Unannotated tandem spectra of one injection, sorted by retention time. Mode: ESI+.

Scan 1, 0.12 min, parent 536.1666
149.0445 (I=66); 167.0550 (I=23); 221.0839 (I=12); 223.0630 (I=6); 225.0424 (I=10); 239.0941 (I=7); 281.0505 (I=58); 283.0301 (I=3);
285.0082 (I=2); 299.0610 (I=100); 326.9651 (I=4); 341.0166 (I=6); 344.9756 (I=37); 355.0685 (I=2); 359.0279 (I=14); 399.0035 (I=1);
415.0359 (I=11)

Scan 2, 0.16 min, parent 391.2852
113.0735 (I=35); 149.0085 (I=83); 166.9983 (I=15); 261.0295 (I=19); 279.1358 (I=100); 331.2182 (I=5); 332.0956 (I=4); 333.0992 (I=3);
346.8036 (I=2); 348.0098 (I=1); 349.9315 (I=2); 350.9362 (I=1); 356.1920 (I=2); 370.7323 (I=2); 373.3431 (I=8); 374.0828 (I=3);
382.3305 (I=1)

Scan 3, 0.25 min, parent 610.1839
149.0445 (I=16); 167.0551 (I=5); 184.0726 (I=5); 221.0838 (I=24); 225.0426 (I=2); 239.0944 (I=15); 266.9970 (I=1); 281.0504 (I=12);
285.0089 (I=27); 299.0609 (I=20); 344.9756 (I=4); 355.0691 (I=100); 359.0278 (I=1); 373.0786 (I=2); 400.9835 (I=9); 415.0356 (I=10);
418.9944 (I=7); 489.0542 (I=2)

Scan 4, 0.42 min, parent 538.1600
149.0446 (I=75); 150.0435 (I=9); 151.0412 (I=24); 157.0977 (I=3); 167.0553 (I=34); 168.0548 (I=4); 169.0518 (I=8); 208.8993 (I=3);
221.0833 (I=14); 222.0847 (I=4); 223.0675 (I=10); 225.0574 (I=6); 239.0949 (I=5); 241.0928 (I=3); 256.0781 (I=3); 270.3246 (I=3);
281.0507 (I=47); 282.0509 (I=23); 283.0474 (I=58); 299.0610 (I=89); 300.0621 (I=38); 301.0583 (I=100); 328.9637 (I=4); 342.0211 (I=3);
343.0156 (I=9); 344.9750 (I=15); 345.9765 (I=12); 346.9732 (I=36); 359.0278 (I=9); 360.0267 (I=7); 361.0251 (I=18); 415.0361 (I=5);
416.0345 (I=11); 417.0334 (I=49); 474.2506 (I=3); 505.1091 (I=5)

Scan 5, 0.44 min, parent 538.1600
281.0274 (I=7); 282.0915 (I=4); 283.0011 (I=11); 299.2942 (I=2); 504.2861 (I=1); 505.1256 (I=37); 506.1771 (I=1); 519.2112 (I=1);
520.2771 (I=6); 521.2298 (I=100); 522.3005 (I=1)

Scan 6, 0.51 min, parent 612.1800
106.8918 (I=3); 116.0560 (I=2); 149.0446 (I=21); 150.0437 (I=3); 151.0409 (I=6); 167.0544 (I=9); 221.0838 (I=34); 222.0850 (I=5);
223.0800 (I=13); 239.0947 (I=15); 240.1008 (I=3); 241.0906 (I=9); 281.0505 (I=10); 282.0526 (I=5); 283.0461 (I=7); 285.0086 (I=26);
286.0095 (I=7); 287.0057 (I=18); 289.7536 (I=3); 299.0619 (I=19); 300.0612 (I=7); 301.0578 (I=14); 344.9817 (I=3); 346.9712 (I=3);
355.0691 (I=67); 356.0692 (I=40); 357.0668 (I=100); 402.9810 (I=13); 415.0334 (I=3); 416.0321 (I=4); 417.0333 (I=12); 418.9855 (I=3);
420.9897 (I=11); 466.2365 (I=3); 491.0552 (I=3); 568.1791 (I=3)

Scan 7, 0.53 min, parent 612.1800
221.0935 (I=2); 222.0876 (I=3); 223.1267 (I=7); 268.9722 (I=1); 281.0358 (I=1); 283.0779 (I=5); 355.0186 (I=57); 356.0751 (I=44);
357.0193 (I=100); 357.7905 (I=2); 371.1541 (I=3); 372.1129 (I=1); 373.1100 (I=6); 382.0338 (I=1); 415.1561 (I=1); 416.0104 (I=1);
451.7496 (I=1); 466.1952 (I=1); 482.2027 (I=2); 489.1138 (I=1); 505.1833 (I=1); 523.2186 (I=1); 524.8993 (I=1); 536.3369 (I=2);
549.5535 (I=3); 551.7598 (I=1); 552.7809 (I=2); 554.0884 (I=1); 568.3061 (I=4); 569.0668 (I=1); 577.2039 (I=2); 578.9540 (I=5);
579.9415 (I=1); 593.4280 (I=4); 594.2295 (I=10); 595.1978 (I=14)

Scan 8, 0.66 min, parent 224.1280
60.0816 (I=5); 123.0664 (I=2); 124.0921 (I=77); 128.8811 (I=13); 136.1133 (I=4); 139.0941 (I=5); 148.0963 (I=4); 151.0631 (I=4);
152.1936 (I=78); 164.0814 (I=27); 165.0317 (I=22); 178.1644 (I=25); 182.1323 (I=17); 182.9875 (I=36); 189.0859 (I=4); 196.0967 (I=11);
206.0842 (I=100); 207.1175 (I=68)

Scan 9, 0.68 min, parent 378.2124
97.0954 (I=8); 98.9921 (I=18); 113.0529 (I=8); 115.0556 (I=20); 121.1596 (I=7); 123.1545 (I=8); 137.0898 (I=8); 141.1139 (I=7);
157.0641 (I=10); 183.1220 (I=16); 210.0936 (I=10); 248.2207 (I=14); 253.2879 (I=9); 285.0966 (I=9); 287.1838 (I=9); 290.1550 (I=11);
303.1085 (I=7); 304.1797 (I=7); 314.2013 (I=6); 315.1927 (I=12); 318.0544 (I=18); 318.9167 (I=19); 320.0980 (I=11); 325.1927 (I=9);
332.6888 (I=7); 333.3489 (I=14); 334.8965 (I=22); 336.1792 (I=10); 336.8512 (I=47); 337.7281 (I=26); 346.9452 (I=17); 350.4066 (I=9);
360.1322 (I=100); 361.1327 (I=75); 361.9546 (I=18); 369.3392 (I=20)

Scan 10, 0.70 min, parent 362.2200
97.1162 (I=6); 101.0088 (I=5); 113.1538 (I=10); 115.0951 (I=7); 123.1246 (I=13); 137.1481 (I=4); 155.1450 (I=3); 156.9777 (I=7);
169.2115 (I=5); 185.2313 (I=2); 199.1088 (I=2); 226.1481 (I=3); 232.2125 (I=9); 250.1056 (I=4); 274.7978 (I=4); 281.9941 (I=5);
288.2838 (I=6); 290.0640 (I=2); 299.2442 (I=6); 300.2029 (I=4); 302.2469 (I=3); 303.0594 (I=6); 304.9660 (I=4); 307.2324 (I=3);
311.1088 (I=3); 316.2457 (I=8); 317.2443 (I=3); 318.1456 (I=12); 319.1561 (I=3); 320.1815 (I=3); 321.1618 (I=7); 326.6785 (I=5);
327.2982 (I=13); 344.1154 (I=40); 345.0319 (I=100); 345.9012 (I=10)

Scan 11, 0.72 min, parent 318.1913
97.0850 (I=3); 99.1140 (I=8); 101.0749 (I=2); 113.0836 (I=2); 115.0991 (I=7); 123.1591 (I=4); 125.1028 (I=6); 127.0386 (I=2);
133.0453 (I=2); 149.0952 (I=5); 153.0913 (I=3); 155.1586 (I=6); 157.0208 (I=18); 169.0549 (I=5); 177.1829 (I=2); 183.1038 (I=4);
199.1730 (I=5); 227.1460 (I=2); 233.0549 (I=2); 239.0694 (I=5); 243.1858 (I=5); 245.9711 (I=13); 255.2509 (I=5); 257.2220 (I=4);
257.9246 (I=4); 258.8721 (I=6); 259.9926 (I=5); 273.2294 (I=5); 274.1355 (I=4); 275.0969 (I=3); 276.1266 (I=4); 277.8919 (I=3);
283.2008 (I=6); 298.9065 (I=2); 300.1705 (I=41); 301.1375 (I=100)

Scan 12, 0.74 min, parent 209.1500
85.0463 (I=3); 103.0810 (I=5); 109.1506 (I=5); 121.1321 (I=5); 126.9405 (I=3); 131.0332 (I=4); 137.0740 (I=1); 139.1330 (I=4);
147.0366 (I=2); 150.1843 (I=3); 151.1355 (I=4); 152.0631 (I=12); 153.0464 (I=5); 163.2067 (I=15); 165.0970 (I=2); 166.0807 (I=2);
167.1004 (I=21); 167.9386 (I=2); 173.1578 (I=13); 181.1200 (I=8); 191.0959 (I=100); 191.9499 (I=6)

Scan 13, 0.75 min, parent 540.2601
97.9700 (I=3); 104.9069 (I=2); 106.8939 (I=3); 108.0438 (I=4); 149.0447 (I=8); 151.0413 (I=5); 169.0472 (I=2); 184.2351 (I=2);
201.1018 (I=10); 223.1187 (I=6); 240.1478 (I=3); 262.9815 (I=3); 283.0482 (I=11); 285.0472 (I=3); 287.1162 (I=4); 293.8544 (I=2);
300.0622 (I=3); 301.0583 (I=11); 303.0550 (I=4); 348.9713 (I=4); 418.0293 (I=3); 419.0309 (I=7); 449.2373 (I=20); 469.2172 (I=3);
476.2606 (I=100); 477.2629 (I=3); 495.5412 (I=2); 513.9846 (I=2); 530.5907 (I=2); 540.2587 (I=51)

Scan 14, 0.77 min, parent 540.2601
201.1673 (I=9); 202.0333 (I=1); 227.1799 (I=1); 281.2378 (I=4); 282.0659 (I=1); 283.0655 (I=10); 284.0313 (I=3); 285.1098 (I=4);
290.0941 (I=2); 304.1587 (I=3); 307.2399 (I=1); 350.8496 (I=2); 394.1100 (I=3); 397.3156 (I=2); 398.4018 (I=2); 399.1731 (I=1);
417.8780 (I=2); 432.1904 (I=1); 436.2066 (I=2); 442.9593 (I=1); 449.3969 (I=2); 450.6648 (I=2); 460.9330 (I=2); 472.1236 (I=2);
476.3376 (I=88); 477.3359 (I=11); 478.2514 (I=2); 480.1111 (I=4); 495.9903 (I=2); 504.4434 (I=3); 505.3038 (I=3); 507.1464 (I=25);
516.0956 (I=1); 522.3160 (I=23); 523.1864 (I=100); 524.4012 (I=3)

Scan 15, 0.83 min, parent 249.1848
69.0432 (I=5); 83.0662 (I=4); 107.1455 (I=1); 118.0916 (I=2); 118.9073 (I=3); 123.1245 (I=10); 126.9652 (I=5); 132.0958 (I=6);
133.1585 (I=4); 136.1297 (I=4); 136.9847 (I=9); 138.0763 (I=3); 139.0283 (I=7); 147.9656 (I=4); 151.1075 (I=9); 158.1210 (I=3);
161.1094 (I=28); 165.0522 (I=4); 176.2187 (I=23); 179.2335 (I=10); 189.1614 (I=20); 193.1332 (I=16); 203.0866 (I=29); 204.1869 (I=3);
205.1166 (I=11); 207.1465 (I=16); 207.9279 (I=1); 209.2111 (I=4); 213.2302 (I=3); 214.9204 (I=6); 220.0186 (I=4); 221.1870 (I=10);
231.2068 (I=100); 232.1472 (I=15)

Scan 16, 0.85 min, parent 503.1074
153.0740 (I=2); 221.0988 (I=7); 271.1768 (I=3); 281.0122 (I=100); 282.0038 (I=3); 291.0231 (I=3); 295.1217 (I=3); 296.1587 (I=2);
330.9708 (I=4); 341.1709 (I=15); 373.4458 (I=7); 381.3545 (I=3); 385.2478 (I=5); 387.0044 (I=3); 401.1718 (I=5); 404.1561 (I=3);
413.1783 (I=3); 415.1527 (I=30); 421.1092 (I=3); 422.8378 (I=5); 429.1021 (I=3); 430.1667 (I=3); 439.4403 (I=5); 441.2508 (I=5);
442.9409 (I=11); 445.2175 (I=7); 449.5515 (I=3); 450.3482 (I=2); 455.2451 (I=7); 457.4206 (I=4); 458.2031 (I=3); 458.9130 (I=5);
467.3696 (I=10); 468.2603 (I=5); 485.0638 (I=27); 486.2362 (I=13)

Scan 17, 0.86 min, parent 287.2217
95.0204 (I=3); 98.9838 (I=5); 119.0846 (I=3); 133.1638 (I=3); 177.0672 (I=100); 211.1640 (I=3); 218.7899 (I=3); 224.9648 (I=5);
236.9626 (I=3); 246.0149 (I=28); 269.2325 (I=3)

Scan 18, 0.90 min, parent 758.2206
221.0828 (I=6); 249.1526 (I=2); 265.1006 (I=9); 267.0360 (I=4); 281.0593 (I=100); 299.2173 (I=11); 341.1061 (I=46); 355.2088 (I=33);
415.2591 (I=7); 429.1867 (I=70); 445.1855 (I=5); 456.3570 (I=4); 465.4115 (I=4); 487.4417 (I=3); 502.0881 (I=6); 503.2785 (I=100);
504.1120 (I=4); 529.6705 (I=3); 540.2523 (I=4); 553.3866 (I=7); 564.9716 (I=3); 641.2958 (I=3); 655.6051 (I=3); 662.4031 (I=8);
670.3937 (I=8); 677.9957 (I=2); 680.9976 (I=4); 684.1387 (I=4); 698.8944 (I=10); 710.2220 (I=6); 723.4253 (I=3); 725.3394 (I=3);
728.4349 (I=3); 731.7053 (I=7); 740.0518 (I=27); 741.1737 (I=21)

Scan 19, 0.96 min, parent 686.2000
222.0107 (I=3); 223.1655 (I=3); 228.9097 (I=3); 255.1917 (I=2); 281.2102 (I=5); 282.9389 (I=3); 341.0876 (I=11); 342.0979 (I=6);
343.0447 (I=12); 354.3384 (I=2); 355.1439 (I=18); 356.1705 (I=13); 357.1927 (I=23); 360.7627 (I=2); 402.8994 (I=2); 413.3160 (I=4);
417.3525 (I=3); 429.1700 (I=56); 430.2369 (I=34); 431.1754 (I=100); 447.6954 (I=2); 523.6690 (I=5); 532.1821 (I=2); 534.2676 (I=2);
550.6020 (I=2); 556.5897 (I=5); 606.1220 (I=3); 608.1092 (I=5); 610.9307 (I=5); 624.5006 (I=2); 626.9218 (I=3); 628.1865 (I=6);
651.4578 (I=6); 667.9763 (I=13); 669.0000 (I=9); 669.6652 (I=2)

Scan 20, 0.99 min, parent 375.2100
101.0301 (I=3); 131.0920 (I=4); 135.1513 (I=2); 136.1021 (I=2); 181.0362 (I=8); 191.1101 (I=5); 197.0576 (I=4); 217.1143 (I=3);
218.7876 (I=5); 221.0844 (I=4); 232.0006 (I=4); 243.1189 (I=7); 248.1234 (I=3); 248.8924 (I=5); 286.7587 (I=2); 301.1810 (I=3);
303.0481 (I=6); 309.0330 (I=2); 312.0143 (I=13); 314.9939 (I=4); 315.8346 (I=4); 316.8311 (I=23); 321.2018 (I=3); 327.2507 (I=20);
328.2325 (I=5); 329.3645 (I=3); 330.2727 (I=3); 331.1391 (I=22); 331.9712 (I=6); 333.0451 (I=11); 334.0296 (I=4); 334.9250 (I=4);
340.2461 (I=7); 344.1636 (I=3); 357.2164 (I=100); 358.2510 (I=36)

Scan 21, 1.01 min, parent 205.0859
85.0535 (I=2); 119.0121 (I=3); 121.1114 (I=4); 130.0716 (I=5); 134.9456 (I=6); 144.8846 (I=15); 147.1619 (I=8); 162.1999 (I=8);
164.0686 (I=49); 177.1604 (I=30); 187.1492 (I=100)

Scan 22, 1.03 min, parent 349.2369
85.0816 (I=20); 99.1364 (I=17); 123.0959 (I=3); 149.0931 (I=19); 161.1985 (I=3); 163.0673 (I=4); 188.0571 (I=3); 193.1899 (I=3);
201.1133 (I=3); 211.0620 (I=9); 212.2449 (I=2); 216.2545 (I=4); 221.2234 (I=8); 229.1374 (I=5); 233.0808 (I=37); 247.1630 (I=31);
249.2107 (I=3); 251.2215 (I=10); 252.2784 (I=3); 253.1804 (I=4); 257.1062 (I=5); 261.2273 (I=4); 277.9408 (I=2); 291.2123 (I=6);
292.3510 (I=7); 292.9654 (I=2); 305.2441 (I=6); 307.9652 (I=6); 314.2892 (I=3); 317.2189 (I=13); 321.1826 (I=4); 322.0817 (I=6);
331.1844 (I=100); 332.1526 (I=21); 332.8213 (I=4); 345.1783 (I=3)

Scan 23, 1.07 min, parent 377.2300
154.1902 (I=10); 155.0486 (I=8); 157.1567 (I=4); 163.1648 (I=4); 193.0775 (I=7); 194.0455 (I=4); 205.1470 (I=7); 223.1479 (I=14);
235.2104 (I=6); 247.1820 (I=3); 253.1643 (I=8); 261.1636 (I=26); 265.0628 (I=5); 270.8388 (I=6); 278.1734 (I=4); 279.0628 (I=21);
281.9473 (I=10); 286.2396 (I=6); 290.3332 (I=6); 297.9701 (I=10); 307.1773 (I=17); 315.8687 (I=5); 316.9356 (I=24); 319.2391 (I=7);
332.1652 (I=14); 333.7821 (I=5); 335.8297 (I=14); 336.9186 (I=8); 341.1996 (I=40); 346.3874 (I=8); 347.3073 (I=11); 354.0056 (I=10);
358.1954 (I=12); 359.2805 (I=100); 360.1668 (I=76); 368.7466 (I=26)

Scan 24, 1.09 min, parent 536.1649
149.0447 (I=49); 167.0552 (I=18); 221.0842 (I=10); 223.0634 (I=10); 225.0430 (I=3); 239.0947 (I=7); 281.0508 (I=56); 283.0291 (I=1);
297.0811 (I=2); 299.0614 (I=100); 326.9654 (I=3); 341.0174 (I=8); 344.9762 (I=21); 355.0693 (I=3); 359.0282 (I=16); 415.0362 (I=44);
503.1053 (I=3)

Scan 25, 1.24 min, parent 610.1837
149.0446 (I=16); 167.0550 (I=5); 221.0839 (I=25); 225.0424 (I=2); 239.0946 (I=16); 266.9979 (I=1); 268.9775 (I=1); 281.0505 (I=14);
285.0091 (I=28); 299.0611 (I=23); 339.0409 (I=1); 344.9758 (I=5); 355.0694 (I=100); 359.0266 (I=2); 373.0780 (I=2); 400.9843 (I=8);
415.0357 (I=11); 418.9948 (I=8); 489.0561 (I=2)

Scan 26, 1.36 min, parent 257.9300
60.0693 (I=4); 109.1284 (I=3); 116.0763 (I=2); 122.9670 (I=6); 128.0919 (I=2); 129.1045 (I=5); 141.1651 (I=10); 148.1830 (I=2);
153.0726 (I=7); 162.2002 (I=2); 169.0493 (I=4); 171.0685 (I=4); 173.0555 (I=6); 179.0461 (I=3); 196.0140 (I=3); 198.1034 (I=26);
198.9268 (I=13); 200.1677 (I=7); 209.7938 (I=9); 211.0515 (I=10); 211.8458 (I=10); 213.1450 (I=7); 213.9042 (I=15); 215.9689 (I=21);
216.9460 (I=100); 223.0777 (I=7); 230.1381 (I=4); 239.2986 (I=39); 240.1926 (I=58); 241.0554 (I=99); 241.9148 (I=9)

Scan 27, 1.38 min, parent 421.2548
99.1262 (I=3); 110.9968 (I=2); 149.0543 (I=8); 154.9944 (I=6); 207.0965 (I=7); 209.2348 (I=4); 263.8536 (I=2); 277.1572 (I=5);
281.0885 (I=5); 287.2936 (I=3); 291.2613 (I=5); 307.0306 (I=2); 333.9420 (I=2); 335.0097 (I=2); 342.1792 (I=4); 345.1930 (I=3);
345.8542 (I=2); 347.2057 (I=5); 351.4344 (I=2); 359.1126 (I=7); 360.9788 (I=18); 363.2359 (I=6); 376.3495 (I=4); 377.3548 (I=8);
379.0720 (I=4); 379.9302 (I=17); 380.8348 (I=3); 385.1042 (I=12); 389.1063 (I=4); 397.9659 (I=3); 402.1850 (I=8); 403.3313 (I=100);
404.3192 (I=15); 405.0780 (I=4); 411.7436 (I=8); 413.3518 (I=3)

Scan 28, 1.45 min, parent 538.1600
90.1157 (I=2); 98.9589 (I=2); 149.0445 (I=86); 150.0431 (I=11); 151.0413 (I=22); 167.0550 (I=29); 168.0550 (I=4); 169.0523 (I=6);
221.0840 (I=14); 223.0637 (I=13); 225.0553 (I=4); 239.0948 (I=6); 281.0503 (I=46); 282.0506 (I=24); 283.0475 (I=63); 299.0609 (I=82);
300.0618 (I=42); 301.0582 (I=100); 328.9633 (I=3); 343.0145 (I=10); 344.9747 (I=13); 345.9759 (I=9); 346.9732 (I=32); 359.0269 (I=8);
360.0269 (I=6); 361.0251 (I=20); 393.0084 (I=2); 400.9841 (I=2); 415.0360 (I=14); 416.0358 (I=15); 417.0337 (I=81); 417.2900 (I=3);
490.5787 (I=2); 505.1070 (I=6)

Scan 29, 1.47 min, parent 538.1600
281.1049 (I=9); 282.1139 (I=3); 282.9652 (I=12); 478.4269 (I=1); 503.8991 (I=1); 505.0803 (I=39); 521.1053 (I=100); 521.9629 (I=1)

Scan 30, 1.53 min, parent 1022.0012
592.1604 (I=53); 763.6486 (I=19); 839.4529 (I=31); 932.5089 (I=22); 934.6251 (I=44); 936.9194 (I=90); 950.0320 (I=49); 958.9083 (I=66);
1003.6008 (I=100); 1004.3976 (I=22); 1005.2329 (I=37)

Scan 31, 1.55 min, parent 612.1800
113.0192 (I=3); 149.0446 (I=16); 167.0555 (I=6); 173.9821 (I=2); 221.0839 (I=26); 222.0845 (I=5); 223.0804 (I=11); 223.8280 (I=2);
239.0945 (I=15); 240.0929 (I=4); 241.0906 (I=11); 281.0495 (I=11); 282.0510 (I=3); 283.0495 (I=6); 285.0092 (I=20); 286.0100 (I=12);
287.0061 (I=17); 299.0612 (I=19); 300.0612 (I=7); 301.0575 (I=12); 317.9580 (I=2); 320.8858 (I=2); 344.9754 (I=3); 346.9747 (I=4);
353.3897 (I=2); 355.0694 (I=56); 356.0694 (I=34); 357.0664 (I=100); 392.3564 (I=2); 400.9769 (I=4); 402.9815 (I=8); 417.0352 (I=9);
418.9955 (I=4); 420.9933 (I=10); 509.5693 (I=2); 516.1449 (I=2)

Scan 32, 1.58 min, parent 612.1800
221.1775 (I=5); 222.1458 (I=2); 223.2652 (I=3); 267.0970 (I=2); 269.0187 (I=1); 281.1203 (I=5); 282.0847 (I=2); 283.0564 (I=6);
355.0418 (I=47); 356.1006 (I=39); 357.1208 (I=100); 358.0293 (I=1); 371.1794 (I=3); 372.1111 (I=3); 373.2276 (I=7); 387.1579 (I=1);
491.1982 (I=2); 553.0388 (I=2); 578.2082 (I=2); 579.2122 (I=11); 593.6769 (I=2); 594.4576 (I=10); 595.1489 (I=9); 603.0167 (I=1);
604.3704 (I=1)

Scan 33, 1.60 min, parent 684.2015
101.0612 (I=3); 101.9145 (I=3); 148.8169 (I=3); 149.0446 (I=32); 149.9143 (I=4); 152.9046 (I=3); 161.8636 (I=3); 167.0551 (I=11);
193.1971 (I=3); 221.0839 (I=37); 223.0632 (I=8); 225.0423 (I=36); 239.0942 (I=18); 281.0499 (I=11); 285.0088 (I=22); 293.2295 (I=3);
299.0615 (I=17); 341.0168 (I=43); 355.0693 (I=57); 359.0278 (I=100); 369.7356 (I=4); 385.3212 (I=3); 387.2831 (I=3); 400.9843 (I=8);
418.9954 (I=9); 429.0881 (I=35); 474.9982 (I=4); 576.7220 (I=4); 580.1512 (I=3)

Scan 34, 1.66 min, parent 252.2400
113.1452 (I=3); 138.0753 (I=46); 140.1509 (I=19); 148.1105 (I=2); 150.1069 (I=3); 151.0425 (I=2); 154.1813 (I=3); 155.1714 (I=10);
166.1473 (I=3); 176.1935 (I=2); 180.1570 (I=100); 181.1811 (I=1); 190.2109 (I=3); 193.0894 (I=3); 205.9264 (I=3); 210.2101 (I=5);
211.7919 (I=3); 224.2863 (I=2); 224.9539 (I=2); 234.1924 (I=16); 235.0249 (I=13)

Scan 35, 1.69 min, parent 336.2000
95.0930 (I=3); 115.0982 (I=19); 121.0829 (I=7); 125.1004 (I=3); 149.1019 (I=6); 150.0569 (I=4); 155.1774 (I=8); 162.1431 (I=3);
169.1237 (I=4); 170.0914 (I=5); 170.9136 (I=5); 177.1748 (I=8); 179.1299 (I=4); 181.2119 (I=5); 184.9070 (I=4); 187.1119 (I=4);
196.1904 (I=6); 222.1925 (I=6); 234.1541 (I=3); 257.1791 (I=8); 259.9381 (I=4); 262.2433 (I=3); 263.0883 (I=6); 276.3037 (I=5);
277.0599 (I=4); 285.2534 (I=4); 288.2574 (I=3); 291.1949 (I=13); 292.0322 (I=3); 294.1855 (I=3); 295.0187 (I=12); 295.9351 (I=6);
300.2550 (I=9); 301.2095 (I=6); 318.1833 (I=77); 319.0457 (I=100)

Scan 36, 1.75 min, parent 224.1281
86.1222 (I=2); 110.1360 (I=8); 112.0083 (I=6); 113.0630 (I=4); 121.1622 (I=3); 135.0304 (I=2); 136.0634 (I=6); 138.1573 (I=17);
148.1863 (I=7); 152.1357 (I=38); 163.1043 (I=3); 164.1124 (I=8); 165.0890 (I=3); 167.1381 (I=16); 178.2102 (I=15); 180.7922 (I=2);
182.2104 (I=8); 191.2097 (I=3); 206.1520 (I=100); 207.0714 (I=39); 208.0818 (I=4)

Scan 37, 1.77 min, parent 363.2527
99.0627 (I=38); 101.0011 (I=2); 115.0119 (I=4); 130.8629 (I=1); 148.9476 (I=22); 171.1435 (I=3); 204.8898 (I=2); 209.0753 (I=5);
237.1135 (I=2); 241.0801 (I=5); 247.1012 (I=100); 251.2350 (I=2); 265.2252 (I=34); 267.0580 (I=2); 274.0363 (I=2); 287.0836 (I=4);
289.2981 (I=4); 299.1475 (I=2); 303.1003 (I=7); 303.9835 (I=6); 305.0943 (I=2); 306.1239 (I=2); 307.1608 (I=2); 309.1133 (I=1);
317.1730 (I=4); 318.0695 (I=4); 320.2928 (I=1); 321.1322 (I=4); 321.8879 (I=5); 323.0331 (I=2); 327.2600 (I=8); 332.0558 (I=2);
336.9459 (I=1); 345.0453 (I=61); 346.1166 (I=19); 347.8724 (I=2)

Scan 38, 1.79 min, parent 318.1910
83.1186 (I=1); 110.9291 (I=6); 115.1034 (I=3); 125.0873 (I=2); 153.0896 (I=7); 155.0733 (I=15); 157.1350 (I=19); 157.8541 (I=4);
159.0740 (I=2); 169.1208 (I=4); 175.1921 (I=2); 179.1988 (I=6); 185.1281 (I=3); 191.1265 (I=9); 203.1173 (I=5); 213.0915 (I=2);
226.8729 (I=2); 243.0886 (I=5); 243.9462 (I=3); 255.2712 (I=9); 256.2041 (I=9); 256.8947 (I=8); 258.1775 (I=5); 273.0351 (I=16);
273.9519 (I=5); 275.0810 (I=3); 283.0727 (I=12); 300.3390 (I=33); 301.2905 (I=100); 302.3252 (I=5)

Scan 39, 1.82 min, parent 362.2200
98.9936 (I=13); 101.1008 (I=4); 113.1076 (I=15); 115.1351 (I=10); 117.0334 (I=9); 118.8670 (I=6); 123.1263 (I=3); 132.1591 (I=3);
137.0989 (I=4); 139.0830 (I=3); 157.1727 (I=2); 174.1863 (I=2); 181.1941 (I=4); 191.1980 (I=6); 198.9213 (I=12); 214.0797 (I=3);
219.2631 (I=7); 232.2205 (I=11); 238.1830 (I=2); 254.2202 (I=3); 264.1397 (I=3); 287.1371 (I=4); 295.3696 (I=3); 299.0920 (I=35);
299.9848 (I=4); 301.1198 (I=4); 303.1843 (I=9); 313.6582 (I=8); 315.2487 (I=2); 317.2290 (I=14); 317.8436 (I=5); 320.9214 (I=14);
326.1921 (I=2); 327.2839 (I=35); 335.3469 (I=7); 345.2816 (I=100)

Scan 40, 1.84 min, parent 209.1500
69.0959 (I=1); 71.0146 (I=6); 97.0288 (I=1); 123.1542 (I=3); 125.0949 (I=4); 133.1589 (I=4); 135.1741 (I=2); 137.1737 (I=2);
147.1016 (I=5); 149.1003 (I=27); 150.0602 (I=2); 151.1708 (I=12); 152.1452 (I=3); 153.0927 (I=3); 163.1479 (I=6); 165.2148 (I=5);
166.0905 (I=2); 167.0835 (I=31); 168.1707 (I=4); 182.0604 (I=6); 191.1941 (I=100); 192.1656 (I=7); 193.9158 (I=2)

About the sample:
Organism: Homo sapiens
MS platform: LTQ Orbitrap Velos
Study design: Primary human airway epithelial cells were infected with icMERS-CoV or mock-infected and collected over a time course (0 to 48 h) for lipidomics. The design allows comparison of infected versus mock cells at matched time points.
Extract: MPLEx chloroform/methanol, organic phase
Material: primary human airway epithelial cells
Method: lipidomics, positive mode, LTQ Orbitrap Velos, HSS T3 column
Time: 0 h
Treatment: icMERS-CoV infection
Study: Primary human airway epithelial cells lipidome response to an icMERS coronavirus
